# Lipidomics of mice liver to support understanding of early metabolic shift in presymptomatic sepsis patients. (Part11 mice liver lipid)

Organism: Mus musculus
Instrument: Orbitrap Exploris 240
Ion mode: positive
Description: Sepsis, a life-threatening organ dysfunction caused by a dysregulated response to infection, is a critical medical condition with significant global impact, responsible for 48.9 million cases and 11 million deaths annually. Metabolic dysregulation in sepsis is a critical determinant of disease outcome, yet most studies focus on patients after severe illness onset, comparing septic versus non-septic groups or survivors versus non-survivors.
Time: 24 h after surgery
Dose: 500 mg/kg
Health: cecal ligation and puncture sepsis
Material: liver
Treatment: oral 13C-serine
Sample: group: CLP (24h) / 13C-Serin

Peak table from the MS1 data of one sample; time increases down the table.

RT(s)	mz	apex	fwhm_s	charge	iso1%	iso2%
794	786.602	5.1e5	38	-	-	-
794	778.196	4.9e5	5	-	-	-
794	827.233	4.6e5	6	-	-	-
794	893.071	4.2e5	4	-	-	-
794	781.324	4.1e5	3	-	-	-
794	807.216	3.9e5	4	-	-	-
794	468.390	3.8e5	14	-	-	-
794	876.640	3.7e5	9	-	-	-
795	618.582	8.9e5	5	1	50	-
795	730.539	7.8e5	15	-	-	-
795	753.557	7.3e5	8	-	-	-
795	768.816	6.8e5	5	-	-	-
795	807.094	6.1e5	9	-	-	-
795	640.564	6.1e5	5	-	-	-
795	821.604	6.0e5	14	-	-	-
795	805.593	5.3e5	6	-	-	-
795	763.440	5.1e5	10	-	-	-
795	819.725	5.1e5	8	-	-	-
795	832.485	5.0e5	6	-	-	-
795	763.315	4.2e5	5	-	-	-
795	794.084	4.2e5	10	-	-	-
795	779.825	4.1e5	6	-	-	-
795	641.567	4.1e5	3	-	-	-
795	760.003	3.3e5	5	-	-	-
795	904.672	3.3e5	12	-	-	-
795	759.894	7.5e5	7	-	-	-
795	794.334	7.2e5	7	-	-	-
795	803.467	6.1e5	3	-	-	-
795	819.850	5.8e5	4	-	-	-
795	796.210	5.7e5	5	-	-	-
795	821.478	5.3e5	7	-	-	-
795	745.050	5.1e5	6	-	-	-
795	806.968	5.1e5	8	-	-	-
795	772.679	5.0e5	8	-	-	-
795	1126.085	4.8e5	3	-	-	-
795	828.983	4.7e5	7	-	-	-
795	801.714	4.4e5	6	-	-	-
795	749.888	4.3e5	7	-	-	-
795	748.663	4.2e5	5	-	-	-
795	839.866	4.2e5	8	-	-	-
795	1125.832	4.0e5	10	-	-	-
795	816.348	3.9e5	5	-	-	-
795	788.956	3.8e5	5	-	-	-
795	769.067	3.8e5	6	-	-	-
795	767.897	3.7e5	6	-	-	-
795	738.876	3.7e5	10	-	-	-
795	768.938	3.4e5	4	-	-	-
796	761.559	8.0e5	11	-	-	-
796	816.223	7.0e5	7	-	-	-
796	915.677	6.3e5	7	-	-	-
796	828.608	5.8e5	9	2	62	-
796	776.076	5.8e5	5	2	87	-
796	821.727	5.7e5	8	-	-	-
796	796.086	5.3e5	15	-	-	-
796	783.204	5.2e5	6	-	-	-
796	777.693	5.0e5	8	-	-	-
796	745.216	5.0e5	5	-	-	-
796	825.357	4.7e5	7	-	-	-
796	841.612	4.6e5	6	-	-	-
796	719.536	4.3e5	7	-	-	-
796	1140.342	4.3e5	8	2	73	-
796	904.473	4.1e5	4	-	-	-
796	821.354	3.9e5	4	-	-	-
796	834.234	3.7e5	6	-	-	-
796	859.755	2.3e5	6	-	-	-
797	777.574	9.2e5	9	2	53	-
797	774.351	7.7e5	3	-	-	-
797	790.465	7.5e5	7	-	-	-
797	743.547	7.1e5	14	-	-	-
797	732.542	6.8e5	10	-	-	-
797	779.242	6.4e5	12	-	-	-
797	735.542	5.8e5	11	-	-	-
797	751.556	5.8e5	14	3	76	-
797	805.216	5.5e5	7	-	-	-
797	814.349	5.1e5	8	-	-	-
797	815.975	5.1e5	9	-	-	-
797	810.474	5.1e5	7	-	-	-
797	830.731	5.1e5	11	-	-	-
797	863.634	4.8e5	13	-	-	-
797	823.480	4.8e5	6	-	-	-
797	756.896	4.7e5	7	-	-	-
797	834.365	4.3e5	5	-	-	-
797	665.512	4.2e5	4	-	-	-
797	916.085	4.0e5	5	-	-	-
797	865.635	4.0e5	6	-	-	-
797	843.119	3.6e5	7	-	-	-
797	783.326	3.5e5	7	-	-	-
797	660.557	3.5e5	3	-	-	-
797	772.317	3.5e5	3	-	-	-
797	748.217	3.5e5	7	-	-	-
797	826.858	3.4e5	8	-	-	-
797	848.999	3.4e5	5	-	-	-
797	740.325	3.4e5	7	-	-	-
797	915.880	3.2e5	5	-	-	-
797	894.660	3.1e5	10	-	-	-
797	1046.203	3.0e5	10	-	-	-
797	792.585	1.0e6	3	-	-	-
797	773.653	1.0e6	5	1	52	-
797	756.561	9.0e5	8	-	-	-
797	823.355	6.6e5	9	-	-	-
797	830.609	6.6e5	16	-	-	-
797	766.234	6.0e5	7	-	-	-
797	758.565	5.9e5	16	-	-	-
797	779.457	5.9e5	6	-	-	-
797	774.126	5.8e5	7	3	130	-
797	812.348	5.8e5	6	-	-	-
797	799.592	5.6e5	16	-	-	-
797	798.087	5.5e5	10	2	141	-
797	845.243	5.5e5	6	-	-	-
797	825.231	5.4e5	10	-	-	-
797	888.651	5.4e5	4	-	-	-
797	799.714	5.4e5	10	-	-	-
797	746.555	5.3e5	9	2	64	-
797	828.860	5.1e5	9	-	-	-
797	787.245	5.0e5	8	-	-	-
797	843.370	5.0e5	7	-	-	-
797	795.963	4.7e5	7	-	-	-
797	787.470	4.7e5	7	-	-	-
797	856.129	4.6e5	5	-	-	-
797	761.452	4.5e5	7	-	-	-
797	818.565	4.5e5	3	-	-	-
797	763.008	4.5e5	6	-	-	-
797	838.115	4.4e5	5	-	-	-
797	825.106	4.3e5	7	-	-	-
797	1154.854	4.2e5	8	-	-	-
797	843.495	4.2e5	7	-	-	-
797	927.489	4.2e5	9	-	-	-
797	766.452	4.1e5	5	-	-	-
797	840.118	4.0e5	6	-	-	-
797	854.376	4.0e5	4	-	-	-
797	801.215	4.0e5	9	-	-	-
797	834.489	3.9e5	5	-	-	-
797	820.102	3.9e5	6	-	-	-
797	751.664	3.8e5	3	-	-	-
797	784.954	3.8e5	4	-	-	-
797	793.917	3.7e5	9	-	-	-
797	746.994	3.6e5	7	-	-	-
797	813.684	3.4e5	3	-	-	-
797	886.695	3.3e5	4	-	-	-
797	1155.105	2.9e5	10	-	-	-
797	792.251	2.9e5	5	-	-	-
797	1155.355	2.8e5	7	-	-	-
798	844.648	1.1e6	5	1	58	-
798	900.708	8.7e5	5	1	73	-
798	759.564	8.6e5	14	-	-	-
798	810.598	8.6e5	13	-	-	-
798	764.569	8.2e5	8	-	-	-
798	849.599	8.1e5	6	-	-	-
798	771.012	7.7e5	8	-	-	-
798	817.603	7.3e5	6	-	-	-
798	822.603	7.1e5	10	2	64	-
798	775.909	7.0e5	7	3	79	-
798	755.112	7.0e5	5	-	-	-
798	767.788	6.6e5	6	-	-	-
798	756.443	5.9e5	8	-	-	-
798	817.726	5.7e5	5	-	-	-
798	837.990	5.7e5	3	-	-	-
798	743.660	5.2e5	6	-	-	-
798	852.376	5.1e5	6	-	-	-
798	872.680	5.0e5	4	-	-	-
798	779.018	5.0e5	5	-	-	-
798	927.689	5.0e5	6	-	-	-
798	754.554	4.8e5	8	3	176	-
798	758.004	4.8e5	6	-	-	-
798	850.747	4.6e5	4	-	-	-
798	771.124	4.6e5	8	-	-	-
798	776.015	4.4e5	8	-	-	-
798	782.468	4.3e5	7	-	-	-
798	771.233	4.2e5	5	-	-	-
798	753.332	4.1e5	9	-	-	-
798	1096.811	4.0e5	9	-	-	-
798	841.494	3.9e5	7	-	-	-
798	753.446	3.7e5	3	-	-	-
798	835.869	3.7e5	4	-	-	-
798	984.722	3.5e5	7	-	-	-
798	922.684	3.5e5	3	-	-	-
798	810.846	3.4e5	4	-	-	-
798	865.574	3.4e5	3	-	-	-
798	965.709	3.4e5	12	-	-	-
798	793.959	3.2e5	3	-	-	-
798	735.654	2.9e5	4	-	-	-
798	787.578	2.7e5	4	-	-	-
798	806.599	8.1e5	9	-	-	-
798	785.582	8.0e5	7	3	82	-
798	806.849	6.5e5	8	-	-	-
798	777.462	6.2e5	5	-	-	-
798	788.692	6.1e5	5	-	-	-
798	848.622	6.0e5	8	-	-	-
798	801.467	5.9e5	8	-	-	-
798	764.783	5.8e5	6	-	-	-
798	824.984	5.6e5	6	-	-	-
798	1169.364	5.6e5	4	-	-	-
798	748.442	5.5e5	7	-	-	-
798	761.227	5.5e5	8	-	-	-
798	784.022	5.4e5	9	-	-	-
798	769.347	5.3e5	8	-	-	-
798	793.696	5.3e5	6	-	-	-
798	841.742	5.2e5	5	-	-	-
798	788.913	5.2e5	7	-	-	-
798	775.793	5.2e5	5	-	-	-
